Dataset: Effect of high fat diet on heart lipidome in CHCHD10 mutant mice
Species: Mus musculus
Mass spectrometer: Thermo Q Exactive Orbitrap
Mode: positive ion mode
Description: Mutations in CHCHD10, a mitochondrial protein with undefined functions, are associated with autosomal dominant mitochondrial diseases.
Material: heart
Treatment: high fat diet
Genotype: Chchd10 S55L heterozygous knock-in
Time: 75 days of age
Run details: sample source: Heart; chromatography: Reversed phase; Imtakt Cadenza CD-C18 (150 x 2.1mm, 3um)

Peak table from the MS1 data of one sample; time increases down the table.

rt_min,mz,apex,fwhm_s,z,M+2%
3.56,343.2949,3.7e5,9,1,-
3.60,302.2143,4.1e5,10,1,7
3.68,288.2528,1.8e6,9,1,1
3.76,387.1926,2.9e6,9,1,3
3.76,432.2504,1.7e6,9,1,3
3.76,425.1483,8.6e5,9,1,5
3.76,409.1744,3.5e5,9,1,-
3.76,488.3132,3.3e5,9,1,6
3.95,304.2995,4.8e5,10,1,-
4.03,416.3372,5.0e5,9,1,-
4.15,392.2539,1.1e6,10,1,3
4.17,396.3103,3.6e6,10,1,4
4.17,493.3744,9.3e5,10,1,5
4.27,583.2547,8.1e5,10,1,9
4.31,478.3213,2.9e6,10,1,6
4.31,570.2823,1.5e6,10,1,7
4.42,542.3237,7.7e5,10,1,6
4.44,464.3366,6.2e5,8,1,4
4.44,442.3532,4.3e5,8,1,-
4.46,621.3027,4.5e6,8,1,8
4.46,643.2847,2.2e6,10,1,7
4.46,603.2922,1.8e6,8,1,6
4.46,280.2631,1.1e6,8,1,2
4.46,638.3292,8.6e5,8,1,7
4.46,665.2665,5.7e5,10,1,9
4.46,659.2551,5.4e5,10,1,12
4.48,298.2737,7.1e5,8,1,-
4.50,437.3734,6.4e5,10,1,6
4.50,298.3464,5.5e5,8,1,-
4.56,597.3032,4.7e5,10,1,7
4.58,337.2733,8.5e5,10,1,3
4.58,619.2851,2.9e5,10,1,-
4.68,468.3081,3.1e5,10,1,-
4.72,468.3680,8.2e5,9,1,5
4.74,518.3238,1.3e6,14,1,7
4.76,288.2530,3.3e6,9,1,2
4.76,396.3104,1.2e6,14,1,3
4.76,310.2349,1.0e6,9,1,-
4.84,466.3524,4.4e5,16,1,-
4.97,337.2730,1.9e6,8,1,3
4.97,509.2869,7.3e5,8,1,-
4.97,531.2692,4.3e5,10,1,-
5.01,472.3415,2.7e5,8,1,-
5.03,606.2943,3.6e6,7,1,10
5.03,468.3076,1.8e6,8,1,3
5.03,494.3231,1.7e6,8,1,3
5.03,363.2885,1.1e6,8,1,-
5.03,623.3176,7.6e5,8,1,-
5.03,460.3625,5.8e5,8,1,-
5.03,652.2916,3.7e5,7,1,-
5.03,645.3005,3.6e5,10,1,-
5.03,844.5976,3.5e5,7,1,-
5.03,1135.6700,3.1e5,5,-,-
5.03,550.3262,3.1e5,4,1,-
5.03,605.3077,2.8e5,7,-,-
5.05,422.3255,2.4e6,10,1,2
5.05,710.2781,4.2e5,8,-,-
5.05,675.2993,2.8e5,8,-,-
5.07,800.5708,4.9e5,10,1,16
5.15,756.5451,7.2e5,12,1,11
5.17,572.2974,3.6e5,8,1,-
5.19,332.3305,1.5e6,8,1,-
5.19,655.3146,4.7e5,6,-,-
5.23,606.2946,2.4e6,7,1,6
5.23,712.5194,1.2e6,9,1,9
5.23,509.2866,6.0e5,9,-,-
5.23,340.3203,4.4e5,7,-,-
5.24,590.3206,4.5e6,7,1,-
5.24,1087.6700,3.3e6,6,1,-
5.24,385.2728,3.0e6,7,1,-
5.24,1069.6231,1.6e6,6,1,25
5.24,564.2485,1.4e6,8,1,-
5.24,1051.5763,1.4e6,6,1,26
5.24,1091.6052,1.2e6,6,1,-
5.24,570.2560,1.2e6,8,1,-
5.24,1111.6688,1.1e6,5,1,-
5.24,1109.6516,7.2e5,6,1,-
5.24,1073.5599,6.3e5,6,1,-
5.24,675.4070,5.9e5,5,-,-
5.24,491.2763,3.7e5,8,-,-
5.24,1113.5854,3.5e5,6,-,-
5.24,586.2293,3.3e5,5,-,-
5.24,1133.6515,2.9e5,5,-,-
5.26,596.3333,2.1e6,7,1,-
5.26,267.1714,4.6e5,5,-,-
5.26,651.2987,4.0e5,6,-,-
5.26,1095.5400,3.7e5,6,-,-
5.26,628.2911,3.2e5,7,-,-
5.28,668.4931,1.6e6,8,1,-
5.30,516.3061,4.0e5,7,-,-
5.32,710.5039,5.1e5,12,-,-
5.32,753.4279,3.9e5,8,-,-
5.32,532.2795,2.9e5,15,-,-
5.34,624.4661,1.4e6,7,1,-
5.34,486.3788,6.8e5,8,-,-
5.36,961.6826,1.3e6,7,1,-
5.36,1085.6518,9.8e5,8,1,-
5.36,627.2978,8.7e5,9,-,-
5.36,604.2903,7.1e5,5,-,-
5.36,1089.5865,5.5e5,6,-,-
